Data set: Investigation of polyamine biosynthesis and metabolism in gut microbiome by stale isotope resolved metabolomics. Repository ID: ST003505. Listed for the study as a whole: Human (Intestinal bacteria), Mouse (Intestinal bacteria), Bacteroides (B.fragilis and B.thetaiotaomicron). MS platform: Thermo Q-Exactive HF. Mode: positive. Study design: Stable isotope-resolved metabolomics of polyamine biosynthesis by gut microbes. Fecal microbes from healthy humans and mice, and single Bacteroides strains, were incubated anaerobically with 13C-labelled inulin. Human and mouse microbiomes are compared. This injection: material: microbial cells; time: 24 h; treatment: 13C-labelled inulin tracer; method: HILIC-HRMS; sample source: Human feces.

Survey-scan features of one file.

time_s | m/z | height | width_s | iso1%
912 | 104.0709 | 8.7e5 | 6 | 5
912 | 285.1666 | 5.2e5 | 18 | -
914 | 102.0917 | 2.6e6 | 2 | -
915 | 104.0709 | 5.1e5 | 2 | -
916 | 261.0570 | 3.1e5 | 10 | -
916 | 392.0278 | 2.4e5 | 11 | -
917 | 139.1116 | 8.6e5 | 4 | -
917 | 317.1923 | 6.8e5 | 10 | 13
918 | 136.0214 | 1.4e6 | 2 | -
918 | 149.0048 | 8.2e5 | 11 | -
920 | 74.0971 | 2.6e6 | 2 | -
921 | 279.9756 | 4.7e5 | 11 | -
921 | 239.1386 | 3.6e5 | 20 | -
921 | 258.1557 | 3.2e5 | 19 | -
921 | 136.0214 | 1.6e6 | 2 | -
923 | 74.0971 | 2.3e6 | 2 | -
923 | 136.0214 | 1.8e6 | 2 | -
923 | 112.0871 | 3.2e5 | 2 | -
923 | 135.1014 | 2.2e5 | 23 | -
924 | 73.0655 | 2.5e6 | 2 | -
924 | 133.0858 | 1.7e6 | 17 | -
924 | 60.0452 | 1.0e6 | 2 | -
924 | 139.1116 | 8.3e5 | 34 | -
924 | 104.0709 | 8.2e5 | 12 | -
924 | 88.0762 | 6.4e5 | 5 | -
924 | 102.1249 | 3.1e5 | 1 | -
924 | 70.0658 | 2.7e5 | 3 | -
925 | 130.0862 | 1.2e6 | 8 | -
925 | 136.0214 | 1.2e6 | 3 | -
925 | 73.0655 | 1.5e6 | 5 | -
925 | 101.0601 | 5.1e5 | 4 | -
926 | 84.0814 | 2.8e6 | 2 | -
927 | 112.0871 | 5.9e5 | 4 | -
928 | 127.0978 | 1.3e6 | 3 | -
928 | 136.0214 | 1.5e6 | 8 | -
928 | 70.0658 | 5.6e5 | 3 | -
929 | 70.0658 | 7.5e5 | 1 | -
930 | 80.0501 | 1.6e6 | 4 | -
930 | 129.1134 | 6.5e5 | 3 | -
931 | 112.0871 | 1.3e6 | 3 | -
931 | 127.0979 | 2.4e6 | 3 | -
931 | 84.0813 | 2.7e6 | 3 | -
931 | 73.0655 | 1.8e6 | 6 | -
931 | 60.0452 | 6.0e5 | 8 | -
932 | 80.0501 | 1.9e6 | 2 | -
934 | 128.0706 | 1.6e6 | 8 | -
934 | 175.1251 | 2.8e5 | 3 | -
934 | 133.1075 | 2.8e5 | 4 | -
935 | 73.0655 | 1.4e6 | 1 | -
935 | 70.0659 | 2.1e6 | 5 | -
935 | 128.0818 | 2.3e5 | 4 | -
936 | 133.1075 | 4.0e5 | 2 | -
936 | 148.1078 | 2.3e5 | 4 | -
936 | 84.0813 | 1.8e6 | 3 | -
936 | 74.0971 | 2.1e6 | 6 | -
936 | 80.0501 | 1.7e6 | 2 | -
936 | 175.1107 | 4.3e5 | 8 | -
937 | 73.0655 | 1.4e6 | 4 | -
937 | 133.1075 | 3.8e5 | 2 | -
938 | 84.0813 | 1.5e6 | 2 | -
939 | 70.0658 | 2.7e6 | 5 | -
939 | 178.1288 | 2.5e6 | 16 | -
939 | 179.1321 | 2.0e6 | 17 | -
939 | 136.0214 | 1.7e6 | 6 | -
939 | 173.1033 | 1.5e6 | 20 | -
939 | 176.1163 | 1.2e6 | 20 | -
939 | 148.1717 | 1.0e6 | 21 | 14
939 | 145.1082 | 7.9e5 | 18 | 6
939 | 133.1074 | 5.7e5 | 2 | -
939 | 134.1108 | 5.0e5 | 6 | -
939 | 146.0923 | 4.7e5 | 17 | -
939 | 158.0922 | 3.5e5 | 12 | 11
939 | 131.1112 | 2.5e5 | 14 | -
939 | 144.0654 | 2.4e5 | 48 | -
940 | 180.1354 | 5.0e5 | 16 | -
940 | 146.1650 | 1.1e6 | 7 | 14
940 | 386.2062 | 7.5e5 | 12 | 13
940 | 197.1007 | 3.5e5 | 20 | 5
940 | 181.1388 | 2.6e5 | 16 | -
941 | 349.2300 | 5.4e5 | 8 | 16
941 | 73.0655 | 2.3e6 | 3 | -
941 | 133.1075 | 5.6e5 | 5 | -
941 | 175.1255 | 5.3e5 | 12 | -
941 | 134.1108 | 5.2e5 | 13 | 18
941 | 148.1078 | 3.3e5 | 12 | -
941 | 116.0166 | 3.0e5 | 185 | -
941 | 175.0584 | 2.4e5 | 9 | -
941 | 60.0564 | 2.2e5 | 1 | -
941 | 72.0725 | 2.1e5 | 15 | -
943 | 175.1126 | 3.5e5 | 5 | -
943 | 80.0501 | 2.8e6 | 6 | -
943 | 84.0813 | 1.9e6 | 5 | -
943 | 131.1008 | 1.1e6 | 10 | -
943 | 146.1650 | 9.2e5 | 6 | -
943 | 60.0452 | 8.2e5 | 7 | -
943 | 174.0873 | 6.4e5 | 20 | -
943 | 88.0762 | 5.8e5 | 16 | -
943 | 114.0551 | 5.1e5 | 17 | -
943 | 128.0818 | 3.8e5 | 18 | -
943 | 99.0808 | 3.1e5 | 5 | -
